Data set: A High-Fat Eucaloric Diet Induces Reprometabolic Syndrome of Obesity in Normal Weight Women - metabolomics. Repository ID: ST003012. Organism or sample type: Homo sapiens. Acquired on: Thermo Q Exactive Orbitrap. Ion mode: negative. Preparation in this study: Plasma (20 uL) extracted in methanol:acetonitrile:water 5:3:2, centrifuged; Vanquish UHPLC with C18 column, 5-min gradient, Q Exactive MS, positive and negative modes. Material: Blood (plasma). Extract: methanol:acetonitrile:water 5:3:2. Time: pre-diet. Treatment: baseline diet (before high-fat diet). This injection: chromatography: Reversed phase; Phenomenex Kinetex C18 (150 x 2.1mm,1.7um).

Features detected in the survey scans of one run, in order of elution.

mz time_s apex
134.896 69 1.2e4
96.983 69 2.9e4
112.014 69 2.3e4
140.034 69 1.9e4
131.035 69 1.6e4
83.026 69 1.6e4
137.054 69 1.5e4
121.003 69 1.5e4
282.042 69 1.3e4
232.979 70 7.4e4
257.925 70 4.4e4
197.903 70 2.6e4
180.041 70 2.3e4
144.040 70 1.5e4
176.046 70 1.4e4
288.899 70 1.4e4
166.025 70 1.3e4
116.923 70 3.1e4
171.040 70 2.0e4
236.971 70 1.6e4
177.041 70 1.5e4
199.170 70 1.2e4
232.059 71 3.3e4
116.923 71 2.9e4
260.060 71 2.5e4
234.920 71 2.5e4
142.025 71 2.4e4
204.063 71 2.4e4
159.040 71 2.4e4
156.943 71 1.8e4
214.072 71 1.6e4
157.024 71 1.5e4
195.052 71 1.4e4
116.933 71 1.4e4
153.041 71 1.4e4
138.018 71 1.4e4
172.965 71 1.1e4
153.030 71 4.1e4
116.931 71 2.7e4
110.974 71 2.2e4
83.026 71 1.9e4
169.025 71 1.4e4
129.018 71 1.4e4
92.964 71 1.2e4
215.914 73 1.4e4
189.002 74 3.4e4
207.077 74 1.5e4
190.050 74 1.2e4
188.010 74 5.4e4
107.049 75 1.2e4
76.969 76 2.6e5
114.933 76 2.5e5
91.029 76 2.4e5
95.979 76 2.2e5
173.957 76 2.1e5
72.992 76 1.7e5
96.976 76 1.5e5
118.926 76 1.4e5
100.003 76 1.3e5
218.963 76 9.4e4
88.003 76 9.4e4
90.018 76 9.1e4
115.014 76 6.9e4
127.014 76 5.3e4
112.003 76 4.9e4
141.985 76 4.7e4
97.003 76 4.7e4
126.018 76 4.3e4
220.960 76 4.1e4
122.974 76 3.8e4
144.922 76 2.9e4
94.003 76 2.9e4
99.027 76 2.8e4
106.013 76 2.6e4
207.942 76 2.6e4
155.946 76 2.5e4
236.870 76 2.5e4
66.008 76 2.3e4
206.944 76 2.3e4
196.905 76 2.1e4
145.024 76 1.9e4
157.005 76 1.9e4
131.035 76 1.8e4
123.030 76 1.6e4
123.038 76 1.6e4
211.919 76 1.6e4
85.998 76 1.5e4
242.911 76 1.4e4
196.885 76 1.4e4
147.030 76 1.3e4
219.963 76 1.3e4
105.029 76 1.2e4
174.954 77 1.6e5
232.925 77 7.6e4
156.004 77 3.0e4
136.936 77 1.5e4
293.892 77 1.2e4
104.017 77 1.9e4
247.886 77 1.3e4
292.892 78 1.3e4
172.964 78 1.2e4
171.066 78 1.1e4
290.894 79 1.2e4
310.902 80 2.7e4
154.946 80 2.5e5
272.883 80 7.5e4
118.931 80 4.1e4
116.932 80 3.8e4
116.924 80 3.1e4
130.013 80 2.3e4
273.883 80 1.9e4
172.965 80 1.5e4
219.077 80 1.4e4
174.040 80 1.1e4
115.002 82 1.4e4
194.939 83 1.5e5
254.961 83 7.6e4
152.938 83 7.3e4
200.944 83 6.5e4
156.920 83 5.9e4
138.909 83 4.5e4
234.932 83 3.7e4
118.941 83 3.4e4
300.912 83 2.9e4
174.920 83 2.8e4
254.907 83 2.4e4
154.935 83 2.4e4
136.969 83 1.9e4
195.939 83 1.9e4
314.928 83 1.8e4
236.912 83 1.7e4
214.939 83 1.4e4
200.910 83 1.3e4
76.957 83 1.2e4
162.959 84 2.3e5
176.983 84 2.3e5
156.954 84 1.7e5
100.984 84 1.5e5
240.945 84 1.4e5
228.932 84 1.3e5
188.939 84 1.1e5
204.970 84 8.8e4
198.965 84 6.6e4
178.962 84 5.2e4
178.902 84 4.5e4
180.925 84 4.4e4
122.966 84 4.4e4
164.964 84 4.0e4
222.927 84 3.9e4
270.943 84 3.8e4
182.988 84 3.5e4
166.957 84 3.3e4
184.967 84 3.1e4
116.961 84 2.3e4
272.922 84 2.2e4
206.949 84 2.1e4
276.943 84 1.8e4
164.977 84 1.7e4
246.898 84 1.6e4
118.950 84 1.5e4
182.923 84 1.5e4
310.936 84 1.5e4
140.977 84 1.4e4
242.942 84 1.4e4
241.945 84 1.4e4
220.913 84 1.3e4
184.949 84 2.3e5
168.972 84 5.3e4
294.904 84 4.2e4
262.928 84 4.1e4
224.942 84 2.8e4
308.933 84 2.1e4
244.875 84 2.0e4
334.897 84 1.9e4
268.925 84 1.7e4
322.949 84 1.6e4
256.927 84 9.8e4
296.920 84 4.6e4
144.974 84 4.3e4
230.947 84 2.2e4
177.982 84 1.2e4
190.954 85 3.7e5
258.943 85 2.2e5
230.955 85 1.2e5
324.915 85 8.4e4
150.961 85 6.0e4
163.967 85 5.8e4
206.897 85 5.6e4
272.958 85 5.4e4
252.938 85 4.9e4
208.921 85 3.9e4
164.956 85 2.5e4
330.915 85 2.4e4
274.884 85 2.4e4
186.929 85 2.1e4
276.909 85 2.0e4
338.930 85 1.9e4
170.943 85 1.9e4
124.982 85 1.8e4
142.948 85 1.7e4
246.889 85 1.7e4
93.990 85 1.5e4
233.924 85 1.2e4
390.882 85 1.2e4
326.930 85 1.5e5
102.955 85 1.3e5
128.979 85 1.1e5
184.915 85 4.3e4
104.952 85 4.1e4
364.907 85 2.1e4
288.953 86 3.8e5
286.938 86 3.5e5
354.925 86 3.2e5
220.965 86 3.1e5
300.953 86 2.0e5
394.918 86 1.1e5
462.906 86 8.6e4
340.946 86 7.4e4
408.933 86 6.4e4
244.971 86 6.3e4
392.902 86 5.5e4
460.890 86 4.4e4
528.877 86 4.1e4
298.943 86 2.8e4
542.893 86 2.5e4
406.918 86 1.8e4
500.882 86 1.7e4
266.953 86 1.5e4
118.968 86 1.3e4
302.969 87 3.7e5
316.948 87 3.3e5
166.993 87 3.1e5
234.981 87 2.6e5
368.941 87 2.4e5
422.913 87 2.0e5
356.941 87 1.9e5
232.965 87 1.8e5
370.956 87 1.8e5
436.928 87 1.6e5
490.900 87 1.4e5
384.972 87 1.4e5
384.936 87 1.3e5
504.916 87 1.2e5
424.929 87 9.0e4
438.944 87 8.9e4
558.888 87 7.7e4
452.923 87 6.8e4
530.893 87 6.4e4
640.891 87 6.4e4
476.921 87 5.9e4
229.019 87 5.5e4
626.875 87 5.0e4
612.896 87 4.8e4
598.880 87 4.4e4
544.909 87 4.1e4
596.865 87 3.8e4
199.069 87 3.8e4
520.911 87 3.7e4
610.880 87 3.6e4
129.975 87 3.2e4
422.949 87 2.8e4
474.905 87 2.5e4
664.852 87 2.4e4
506.932 87 2.4e4
588.898 87 2.1e4
694.863 87 2.0e4
448.934 87 1.9e4
158.006 87 1.8e4
466.891 87 1.8e4
746.855 87 1.7e4
342.873 87 1.7e4
480.905 87 1.5e4
366.931 87 1.5e4
278.924 87 1.5e4
166.011 87 1.5e4
176.046 87 1.4e4
334.941 87 1.2e4
83.026 87 1.1e4
572.903 87 8.5e4
158.990 87 2.9e4
678.868 87 2.3e4
238.932 87 2.0e4
380.946 87 1.6e4
492.917 87 1.4e4
398.951 87 2.0e5
466.939 87 1.1e5
452.960 87 8.6e4
708.878 87 3.2e4
490.936 87 3.2e4
312.959 87 2.6e4
776.868 87 2.6e4
790.882 87 2.1e4
520.947 87 1.9e4
143.990 87 1.5e4
314.969 88 7.4e4
258.987 88 3.3e4
572.939 88 1.7e4
316.985 88 2.8e5
100.998 88 1.8e5
382.957 88 1.3e5
450.944 88 1.2e5
518.931 88 1.1e5
532.947 88 9.5e4
548.942 88 9.2e4
466.975 88 7.6e4
586.919 88 7.4e4
600.935 88 6.9e4
534.926 88 5.7e4
654.907 88 5.7e4
246.981 88 5.6e4
722.894 88 4.5e4
736.910 88 4.1e4
602.914 88 3.9e4
328.985 88 3.0e4
558.923 88 2.7e4
109.003 88 2.6e4
626.912 88 2.5e4
680.882 88 2.0e4
131.035 88 1.7e4
154.996 88 1.3e4
692.883 88 1.3e4
99.976 88 1.3e4
248.997 88 2.1e5
480.954 88 1.7e5
398.988 88 1.4e5
464.960 88 9.5e4
396.972 88 9.0e4
480.991 88 6.8e4
668.922 88 5.9e4
630.946 88 5.7e4
682.938 88 5.5e4
616.930 88 4.5e4
804.898 88 3.1e4
462.950 88 2.6e4
818.913 88 2.4e4
534.963 88 2.3e4
698.934 88 2.2e4
640.928 88 2.0e4
548.978 88 1.7e4
504.952 88 1.7e4
318.943 88 1.5e4
530.937 88 1.4e4
534.905 88 1.1e4
562.957 89 1.1e5
126.995 89 8.1e4
141.009 89 1.2e5
196.992 89 1.4e4
99.005 90 4.0e5
750.926 90 4.2e4
712.950 90 2.6e4
281.073 90 1.7e4
566.940 90 1.3e4
546.963 90 8.5e4
331.000 91 2.4e5
495.006 91 6.7e4
764.941 91 4.5e4
476.965 91 3.4e4
846.945 91 3.1e4
832.929 91 3.1e4
509.022 91 3.0e4
264.016 91 1.9e4
654.942 91 1.5e4
412.967 91 3.4e5
494.970 91 3.1e5
576.973 91 2.1e5
413.003 91 1.2e5
644.961 91 9.6e4
740.981 91 7.6e4
614.950 91 7.6e4
478.975 91 7.4e4
726.966 91 7.0e4
560.978 91 7.0e4
628.966 91 6.9e4
696.954 91 6.7e4
642.982 91 6.5e4
710.970 91 6.1e4
724.985 91 4.5e4
673.995 91 4.3e4
860.959 91 4.1e4
822.985 91 3.9e4
659.980 91 3.4e4
558.968 91 2.7e4
928.946 91 2.0e4
942.963 91 2.0e4
914.931 91 1.9e4
480.935 91 1.3e4
264.981 91 2.4e4
544.952 91 1.8e4
81.044 91 1.3e4
141.005 92 4.6e4
108.005 92 2.5e4
672.993 92 2.9e5
687.008 92 2.9e5
701.024 92 2.3e5
658.977 92 1.9e5
410.988 92 5.8e4
778.957 92 5.4e4
836.998 92 5.3e4
492.991 92 5.0e4
806.988 92 3.8e4
